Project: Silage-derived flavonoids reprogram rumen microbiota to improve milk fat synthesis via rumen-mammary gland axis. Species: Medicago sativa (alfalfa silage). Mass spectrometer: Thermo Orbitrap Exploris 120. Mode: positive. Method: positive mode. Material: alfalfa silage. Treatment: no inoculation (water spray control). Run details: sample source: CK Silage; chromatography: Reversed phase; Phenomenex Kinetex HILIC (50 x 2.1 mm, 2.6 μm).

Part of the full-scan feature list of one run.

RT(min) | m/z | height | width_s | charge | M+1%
5.48 | 413.3784 | 1.4e6 | 3 | - | -
5.48 | 376.2760 | 1.3e6 | 3 | - | -
5.48 | 603.5352 | 1.3e6 | 11 | - | -
5.48 | 573.4879 | 2.3e6 | 7 | - | -
5.48 | 415.3571 | 2.2e6 | 3 | - | -
5.49 | 640.5360 | 4.9e6 | 3 | 1 | 41
5.49 | 324.3260 | 2.2e6 | 3 | 1 | 23
5.49 | 623.5082 | 2.1e6 | 3 | 1 | 33
5.49 | 645.4917 | 1.7e6 | 3 | 1 | 41
5.49 | 668.5684 | 1.5e6 | 3 | 1 | 36
5.49 | 382.3313 | 1.3e6 | 4 | 1 | 28
5.50 | 555.5143 | 7.0e6 | 5 | 1 | 32
5.50 | 661.5405 | 3.8e6 | 3 | 1 | 50
5.50 | 305.2474 | 1.7e6 | 4 | 1 | 21
5.50 | 407.3672 | 5.1e6 | 3 | 1 | 29
5.50 | 396.3472 | 3.4e6 | 3 | 1 | 33
5.50 | 419.3155 | 3.3e6 | 5 | - | -
5.50 | 743.4166 | 2.0e6 | 2 | 1 | 60
5.50 | 71.0377 | 1.9e6 | 2 | - | -
5.51 | 540.4989 | 1.5e6 | 3 | 1 | 35
5.51 | 96.8424 | 1.4e6 | 2 | - | -
5.52 | 596.5089 | 4.9e6 | 3 | 1 | 35
5.52 | 579.4822 | 2.2e6 | 3 | 1 | 32
5.52 | 601.4653 | 1.7e6 | 2 | 1 | 36
5.52 | 651.3335 | 1.3e6 | 3 | 1 | 52
5.52 | 717.5301 | 1.2e6 | 3 | 1 | 64
5.52 | 73.8291 | 1.2e6 | 2 | - | -
5.52 | 73.7178 | 3.8e6 | 1 | - | -
5.52 | 817.4529 | 3.0e6 | 3 | 1 | 56
5.52 | 624.5408 | 1.5e6 | 3 | 1 | 57
5.52 | 473.3992 | 1.2e6 | 2 | 1 | 38
5.53 | 584.5038 | 9.3e6 | 3 | 1 | 40
5.53 | 685.4357 | 1.8e6 | 6 | 1 | 41
5.53 | 680.4803 | 1.5e6 | 6 | 1 | 44
5.54 | 73.7178 | 6.8e6 | 1 | - | -
5.54 | 73.8293 | 3.3e6 | 2 | - | -
5.54 | 96.9539 | 1.3e6 | 3 | - | -
5.54 | 552.4837 | 3.8e6 | 3 | 1 | 33
5.54 | 580.5144 | 2.1e6 | 2 | 1 | 44
5.54 | 613.4841 | 1.9e6 | 3 | 1 | 55
